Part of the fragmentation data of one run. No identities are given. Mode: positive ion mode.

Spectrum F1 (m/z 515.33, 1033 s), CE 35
strong (>30%): 498.44 257.15 481.37 480.34 175.09 242.13 497.62
medium (5-30%): 341.15 274.21 225.07 271.26 385.40 158.13 367.30

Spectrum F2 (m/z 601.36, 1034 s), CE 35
strong (>30%): 583.52 431.42 370.35 592.03
medium (5-30%): 299.23 427.31 353.26 398.25 566.54 410.27 541.51 455.12 437.25 582.53

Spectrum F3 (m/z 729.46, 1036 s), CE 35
strong (>30%): 711.53 601.44 526.43
medium (5-30%): 583.44 431.36 530.57 565.40 299.22 665.48 712.78 498.41 614.81 600.69 693.58

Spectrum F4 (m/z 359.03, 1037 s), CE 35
strong (>30%): 341.07 350.45 329.27
medium (5-30%): 340.38 270.02 269.10 349.69 342.15 175.11 359.07 271.02 326.88 268.09 323.03

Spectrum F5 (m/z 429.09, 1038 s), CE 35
strong (>30%): 341.05
medium (5-30%): 293.08 411.19 358.59 314.98 410.47 419.50 318.92 334.87
weak (<5%): 420.47 412.20 400.30

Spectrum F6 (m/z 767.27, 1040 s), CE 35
strong (>30%): 749.47
medium (5-30%): 653.23 748.46 706.33 668.43 639.50 747.69 707.28 536.42 757.24 730.81 744.91 411.37 735.88

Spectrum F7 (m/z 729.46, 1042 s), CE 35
strong (>30%): 711.64 601.37 526.48
medium (5-30%): 583.41 710.88 530.49 431.47 565.42 665.43 413.29 299.20 712.65 615.05 498.43

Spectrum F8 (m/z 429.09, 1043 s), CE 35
strong (>30%): 341.03
medium (5-30%): 293.04 411.12 358.65 315.04 420.03 410.27 319.01 335.14
weak (<5%): 419.20

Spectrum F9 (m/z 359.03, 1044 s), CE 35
strong (>30%): 341.10 350.14
medium (5-30%): 340.45 329.31 270.16 358.78 269.09 342.14 175.21 350.82 326.98 271.17 323.10 349.17

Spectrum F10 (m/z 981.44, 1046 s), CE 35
strong (>30%): 963.59 964.54 962.75
medium (5-30%): 937.58 867.28 921.14 959.39 902.44 945.14 866.45 792.48 919.61 935.57 695.40

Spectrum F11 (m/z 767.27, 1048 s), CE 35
strong (>30%): 749.62 748.85 652.76
medium (5-30%): 707.28 747.79 706.33 653.50 736.26 639.49 536.32 411.29 746.52 731.50 750.56

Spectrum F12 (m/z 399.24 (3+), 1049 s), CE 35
strong (>30%): 313.89 570.51
medium (5-30%): 381.08 277.75 511.65 569.90 571.43 380.19 305.11 454.95 561.43 520.47 389.57 382.97

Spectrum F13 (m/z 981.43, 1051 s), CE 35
strong (>30%): 964.65 963.67 962.95 937.44
medium (5-30%): 867.15 958.69 960.01 946.54 972.64 939.66 936.37 945.02 884.76 947.59

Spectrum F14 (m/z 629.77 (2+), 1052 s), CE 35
strong (>30%): 611.41 620.55 612.38 619.90 552.27 706.42 535.10
medium (5-30%): 556.23 599.15 515.06 536.11 707.48 610.66 591.52

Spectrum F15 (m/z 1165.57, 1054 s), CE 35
strong (>30%): 1147.64 1148.79 1001.56 1130.49 1019.63
medium (5-30%): 880.59 1147.00 1037.65 1129.32 890.61 984.48 1050.77 698.52 744.67

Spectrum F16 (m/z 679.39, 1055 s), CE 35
strong (>30%): 662.48 497.40
medium (5-30%): 661.63 645.49 226.13 619.35 463.45 523.37 487.37 272.21 505.40 394.43 660.55 522.41

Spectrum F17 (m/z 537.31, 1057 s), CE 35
strong (>30%): 519.37 477.36
medium (5-30%): 381.28 520.39

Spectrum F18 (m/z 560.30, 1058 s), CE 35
strong (>30%): 499.34
medium (5-30%): 500.34 542.24 275.16 541.38 551.06 440.39 479.27 386.23 543.14 517.32 539.44 550.26 525.43

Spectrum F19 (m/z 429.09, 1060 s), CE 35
strong (>30%): 341.15
medium (5-30%): 292.98 411.13 419.49 358.70 410.46 315.09 318.96
weak (<5%): 335.04 412.10 358.09

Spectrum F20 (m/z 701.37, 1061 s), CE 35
strong (>30%): 683.41 641.38
medium (5-30%): 545.50 684.46 572.46
weak (<5%): 640.40

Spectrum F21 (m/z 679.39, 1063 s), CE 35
strong (>30%): 662.54
medium (5-30%): 497.44 661.68 226.12 645.56 619.44 463.43 523.41 394.39 487.44 272.17 522.56 644.87 505.33

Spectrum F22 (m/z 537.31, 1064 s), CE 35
strong (>30%): 519.36 477.28
medium (5-30%): 381.33 520.34

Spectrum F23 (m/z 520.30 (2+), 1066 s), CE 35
strong (>30%): 570.46 470.42 477.35 502.67
medium (5-30%): 571.47 511.55 510.64 471.49 501.31 501.98 478.53 503.50 497.64
weak (<5%): 499.88

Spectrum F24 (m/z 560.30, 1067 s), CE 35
strong (>30%): 499.34
medium (5-30%): 542.47 500.41 551.02 541.48 275.29 440.29 550.31 479.31 525.37 517.39 390.25 386.37
weak (<5%): 539.27

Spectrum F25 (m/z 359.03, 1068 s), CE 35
strong (>30%): 341.09 350.44
medium (5-30%): 340.43 329.16 269.99 342.19 268.96 175.06 327.11 268.10 349.42 323.22 324.19 271.09

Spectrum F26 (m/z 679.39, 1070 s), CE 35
strong (>30%): 662.55
medium (5-30%): 661.73 497.45 645.51 226.17 619.43 463.50 523.51 394.25 480.30 505.28 272.24 487.39 522.58

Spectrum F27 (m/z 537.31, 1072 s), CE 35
strong (>30%): 519.48 477.35
medium (5-30%): 381.37 518.84 520.40

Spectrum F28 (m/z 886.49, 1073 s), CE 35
strong (>30%): 558.44 868.54 672.58 636.42
medium (5-30%): 653.40 867.45 618.30 842.50 325.16 635.41 772.07 540.40 655.40 654.49

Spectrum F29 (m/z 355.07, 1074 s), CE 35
strong (>30%): 267.04
medium (5-30%): 285.04 337.11
weak (<5%): 336.25 339.06

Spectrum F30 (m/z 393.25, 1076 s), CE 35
strong (>30%): 147.12 375.11 294.21 129.99 374.40 219.19 129.04 384.53 336.07
medium (5-30%): 383.42 247.05 365.19 376.14 278.93

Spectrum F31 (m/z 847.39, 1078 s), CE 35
strong (>30%): 829.53 830.54
medium (5-30%): 803.52 544.32 828.53 455.26 732.77 811.48 799.47 701.24 526.25 786.45 733.44 812.60

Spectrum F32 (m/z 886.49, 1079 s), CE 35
strong (>30%): 558.37 868.48 672.47 636.44 653.47
medium (5-30%): 867.48 618.30 325.27 635.35 842.55 869.61 655.52 771.78 540.33

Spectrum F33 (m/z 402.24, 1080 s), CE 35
strong (>30%): 384.42
medium (5-30%): 385.34 175.10 383.79 367.25 366.33 386.07 387.10 368.33 324.33 365.37 348.36
weak (<5%): 392.66 210.04

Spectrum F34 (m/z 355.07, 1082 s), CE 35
strong (>30%): 267.04
medium (5-30%): 284.93 337.23 336.49
weak (<5%): 339.15

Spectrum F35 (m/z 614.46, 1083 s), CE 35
strong (>30%): 596.51 468.43 486.40
medium (5-30%): 355.37 337.30 373.28 440.40 604.87 450.43 197.13 605.59 433.38 595.31 599.48

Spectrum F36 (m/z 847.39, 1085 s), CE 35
strong (>30%): 829.52 830.60
medium (5-30%): 803.59 455.22 544.26 828.16 811.41 828.81 732.67 799.58 526.37 327.24 701.60 805.62

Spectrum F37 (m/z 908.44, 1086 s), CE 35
strong (>30%): 780.54 890.52
medium (5-30%): 891.53 623.47 630.33 762.52 864.66 736.47 476.38 873.54 727.47 389.31 889.50 872.52

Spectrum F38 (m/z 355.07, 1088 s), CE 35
strong (>30%): 267.04
medium (5-30%): 284.91 337.17 336.30
weak (<5%): 339.17

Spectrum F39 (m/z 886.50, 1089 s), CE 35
strong (>30%): 558.46 868.34 672.53
medium (5-30%): 636.45 653.47 869.39 842.56 635.43 618.34 867.37 772.08 325.28 540.36 655.53

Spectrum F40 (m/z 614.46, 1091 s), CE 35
strong (>30%): 596.57 468.46 486.36 595.79 355.27
medium (5-30%): 604.63 450.39 373.26 337.31 440.46 605.66 597.46 591.70 242.27

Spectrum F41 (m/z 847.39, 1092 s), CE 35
strong (>30%): 829.60 830.50 828.96
medium (5-30%): 803.50 544.37 455.22 733.13 811.53 604.50 799.53 701.42 812.52 787.34 345.20

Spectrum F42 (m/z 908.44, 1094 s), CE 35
strong (>30%): 780.49 890.51 891.50
medium (5-30%): 623.50 864.60 736.46 762.51 889.61 630.45 873.49 745.46 872.47 476.21 389.30

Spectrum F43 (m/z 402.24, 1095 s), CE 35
strong (>30%): 384.23
medium (5-30%): 385.27 175.10 367.28 387.04 368.21 386.05
weak (<5%): 324.31 366.25 348.25 352.36 365.31 158.16 325.30

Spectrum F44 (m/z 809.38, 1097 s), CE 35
strong (>30%): 791.56 792.46 790.63 623.36 695.22
medium (5-30%): 476.32 531.39 774.47 782.78 773.48 789.12 752.22 261.13 515.47

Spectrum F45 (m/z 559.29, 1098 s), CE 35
strong (>30%): 499.32
medium (5-30%): 541.43 540.52 550.59 549.57 333.22 325.25 440.26 226.06 479.33 523.42 517.40 524.46 465.05

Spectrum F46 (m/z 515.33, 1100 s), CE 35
strong (>30%): 498.40 257.21 481.39 175.11 242.07 480.35
medium (5-30%): 497.56 341.21 274.24 225.21 367.26 368.25 385.29 271.22

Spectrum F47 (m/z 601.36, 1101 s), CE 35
strong (>30%): 583.31 431.34 370.35 566.39 299.20 398.21
medium (5-30%): 437.29 427.22 374.22 353.26 591.99 204.15 565.34 455.17

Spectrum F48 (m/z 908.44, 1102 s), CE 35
strong (>30%): 780.51 890.51 891.58 623.38
medium (5-30%): 864.61 630.36 762.53 476.35 745.45 736.60 873.44 872.45 647.59 889.44

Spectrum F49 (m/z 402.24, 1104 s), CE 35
strong (>30%): 384.21
medium (5-30%): 385.28 175.09 367.31 366.40 387.06
weak (<5%): 386.19 368.36 365.40 324.32 348.25 325.26 392.45

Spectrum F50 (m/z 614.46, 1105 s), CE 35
strong (>30%): 596.45 468.54 486.39 595.52
medium (5-30%): 373.36 450.40 355.28 337.25 440.58 604.69 605.34 597.39 577.43 224.28

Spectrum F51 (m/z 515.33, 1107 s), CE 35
strong (>30%): 498.45 257.17 481.38 480.35 175.05 242.13 497.63
medium (5-30%): 274.23 341.21 225.04 368.26 385.29 271.24 367.29

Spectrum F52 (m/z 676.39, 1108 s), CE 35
strong (>30%): 658.51 389.33 502.47 258.23 512.30 276.21 401.21 494.29 530.35 270.23
medium (5-30%): 288.19 657.65 399.26 484.30

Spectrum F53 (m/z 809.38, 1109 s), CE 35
strong (>30%): 791.33 792.47 623.36 695.19
medium (5-30%): 774.38 790.38 782.67 789.39 773.35 476.41 531.32 752.08 645.28 628.39

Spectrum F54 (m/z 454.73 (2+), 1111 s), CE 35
strong (>30%): 437.14 446.05 623.43 809.45 436.17 425.07 445.15 476.41 752.50
medium (5-30%): 359.05 435.37 624.53 432.98 389.34

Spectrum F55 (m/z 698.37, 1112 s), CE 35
strong (>30%): 570.32
medium (5-30%): 680.50 679.48 552.52
weak (<5%): 668.34 540.35 688.89

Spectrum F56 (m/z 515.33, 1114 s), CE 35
strong (>30%): 498.45 257.19 481.46 480.61 175.10 242.10 497.65
medium (5-30%): 341.20 274.18 368.19 225.16 367.25 271.31 385.28

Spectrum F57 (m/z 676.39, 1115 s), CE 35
strong (>30%): 658.57 502.34 389.29 258.21 276.15 512.24 270.20 657.76 530.46 401.26 288.05 494.32
medium (5-30%): 399.31 240.04

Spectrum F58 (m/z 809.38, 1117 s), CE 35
strong (>30%): 791.47 792.40 623.57 695.16
medium (5-30%): 790.16 774.53 799.83 476.24 772.88 531.35 628.37 790.79 645.39 789.07

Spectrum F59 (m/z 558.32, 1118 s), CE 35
strong (>30%): 499.37 541.32
medium (5-30%): 540.43 549.66 325.14 550.62 479.24 440.39 523.29 226.11 333.25 517.32 542.35 412.24

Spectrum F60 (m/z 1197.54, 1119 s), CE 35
strong (>30%): 1179.68
medium (5-30%): 883.41 796.56 1083.55 739.46 1178.68 1161.09 1161.80 462.32 682.56 880.73 1134.14 865.52 1099.54

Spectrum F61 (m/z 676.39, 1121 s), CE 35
strong (>30%): 658.49 389.35 502.35 258.15 270.05 512.23 276.10 530.26 401.24
medium (5-30%): 494.22 657.49 288.21 399.26 484.25

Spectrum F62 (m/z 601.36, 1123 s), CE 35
strong (>30%): 431.35 583.55 591.83 582.91 370.26 566.49 398.32 299.03
medium (5-30%): 437.45 427.26 374.28 455.33 353.35 204.18

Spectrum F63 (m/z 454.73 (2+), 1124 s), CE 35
strong (>30%): 437.12 623.43 436.14 425.08 752.49 809.49 445.87 445.14 476.36 389.41 446.54
medium (5-30%): 433.14 426.18 361.06

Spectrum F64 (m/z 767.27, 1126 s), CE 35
strong (>30%): 749.53 653.28 748.59 750.41
medium (5-30%): 732.47 747.84 706.50 652.40 731.47 722.35 753.64 739.68 746.33 705.71

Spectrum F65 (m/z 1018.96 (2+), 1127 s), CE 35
strong (>30%): 1001.52 1510.77 1000.76
medium (5-30%): 975.47 1511.88 1098.80 904.58 1002.52 905.87 955.48 999.78 939.54 995.57 906.68

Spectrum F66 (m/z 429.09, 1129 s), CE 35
strong (>30%): 341.07
medium (5-30%): 293.04 411.05 358.61 410.20 411.96 318.99
weak (<5%): 420.13 314.91 334.98 419.16 348.11

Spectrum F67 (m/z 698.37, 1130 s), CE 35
strong (>30%): 570.46
medium (5-30%): 680.47 552.36
weak (<5%): 679.51 423.25

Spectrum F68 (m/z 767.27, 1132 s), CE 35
strong (>30%): 749.47 748.68 653.25 750.45 748.04
medium (5-30%): 757.79 722.39 709.59 730.53 731.59 740.67 746.58 706.45 710.55

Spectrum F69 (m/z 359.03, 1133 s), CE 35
strong (>30%): 341.07
medium (5-30%): 340.31 175.12 270.10 350.46 269.04 329.29 342.25 324.29 359.02 265.05 268.00 271.07 323.22

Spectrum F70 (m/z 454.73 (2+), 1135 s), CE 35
strong (>30%): 436.25 446.02 437.18 623.36 425.06 752.43 476.35 809.58 444.89 426.23
medium (5-30%): 389.22 435.39 433.22 438.11

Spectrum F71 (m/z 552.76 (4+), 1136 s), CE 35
strong (>30%): 513.40 848.52 535.15 493.32 849.15 534.17 257.19
medium (5-30%): 543.03 790.93 698.00 543.96 527.82 726.68 416.37

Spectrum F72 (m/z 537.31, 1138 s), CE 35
strong (>30%): 519.34 477.33
medium (5-30%): 381.30 527.69
weak (<5%): 520.44

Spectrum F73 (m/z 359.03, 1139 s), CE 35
strong (>30%): 341.16 340.52
medium (5-30%): 175.18 270.01 342.17 324.28 350.29 269.07 358.72 349.42 327.14 329.11 270.97 323.25

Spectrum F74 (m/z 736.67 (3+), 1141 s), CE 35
strong (>30%): 719.21 848.75 718.26 513.41 706.46 638.43 677.35
medium (5-30%): 976.36 623.00 708.33 698.28 707.58 727.60 711.02

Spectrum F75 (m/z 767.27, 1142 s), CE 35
strong (>30%): 749.52 748.47 653.23
medium (5-30%): 731.47 707.26 723.48 730.68 722.33 755.05 746.45 732.40 750.77 737.44 757.11

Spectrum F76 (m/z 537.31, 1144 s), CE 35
strong (>30%): 519.44 477.25
medium (5-30%): 381.30 518.81 520.32 527.59 528.49
weak (<5%): 478.33

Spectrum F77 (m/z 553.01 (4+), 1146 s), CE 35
strong (>30%): 535.21 493.34 534.29 513.46 848.77 543.59 536.24 544.61
medium (5-30%): 518.27 422.41 257.38 527.88 425.39 791.22

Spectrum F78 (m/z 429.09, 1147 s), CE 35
strong (>30%): 341.14
medium (5-30%): 411.16 293.20 410.43 358.78 318.99 419.63 315.15
weak (<5%): 412.07 334.98 348.15 384.89 358.17

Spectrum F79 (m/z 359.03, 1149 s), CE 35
strong (>30%): 341.05 175.03 324.27
medium (5-30%): 342.24 270.09 340.31 269.17 268.09 323.22 349.58 158.11 358.81 350.29 326.84

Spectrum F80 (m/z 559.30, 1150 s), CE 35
strong (>30%): 499.35 541.31 550.32
medium (5-30%): 540.44 551.00 549.72 325.16 542.22 444.84 523.39 226.05 549.10 479.33 440.27

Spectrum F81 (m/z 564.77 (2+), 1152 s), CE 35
strong (>30%): 513.44 628.42
medium (5-30%): 814.53 547.07 483.06 598.24 246.09 885.60 757.53 354.03 616.33 865.28 297.08 443.36

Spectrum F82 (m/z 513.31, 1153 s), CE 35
strong (>30%): 496.43 495.44 268.11 311.25 339.35 175.14 453.35
medium (5-30%): 479.37 338.73 356.26 155.13 478.47 416.32 326.28

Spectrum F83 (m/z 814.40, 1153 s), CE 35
strong (>30%): 513.37
weak (<5%): 628.46

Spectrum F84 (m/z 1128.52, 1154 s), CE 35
strong (>30%): 513.44 1110.60
medium (5-30%): 999.68
weak (<5%): 1111.68

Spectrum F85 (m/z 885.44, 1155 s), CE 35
strong (>30%): 513.44

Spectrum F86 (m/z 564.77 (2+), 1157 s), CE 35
strong (>30%): 513.38 628.46
medium (5-30%): 814.51 483.16 598.22 546.85 246.14 354.13 885.53 757.47 865.36 443.37 616.31 297.08

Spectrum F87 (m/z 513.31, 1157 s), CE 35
strong (>30%): 496.42 495.48 311.27 339.31 175.13 268.20 453.33
medium (5-30%): 479.34 356.24 338.54 155.15 478.51 255.06 416.33

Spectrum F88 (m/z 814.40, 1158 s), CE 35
strong (>30%): 513.47
weak (<5%): 628.42

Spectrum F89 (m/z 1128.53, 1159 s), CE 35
strong (>30%): 513.41 1110.64
weak (<5%): 999.64 1110.00 1111.61

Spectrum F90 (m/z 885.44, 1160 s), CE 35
strong (>30%): 513.38

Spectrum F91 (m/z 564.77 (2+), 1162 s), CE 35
strong (>30%): 513.37 628.49
medium (5-30%): 814.53 483.19 598.26 246.27 546.85 865.36 354.18 885.54 757.50 616.26 297.07 443.38

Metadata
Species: Homo sapiens
Instrument: Thermo LTQ XL
Method: gel loaded with 2ug_Protein
Treatment: exercise on treadmill
Material: sweat
Fraction: gel slice L
This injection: chromatography: Reversed phase; Easy-Spray PepMap 50µm x 150µm, 100Å, 2µm
Study: The in-gel proteomic characterization of exercise-induced sweat - (part III)
Accession: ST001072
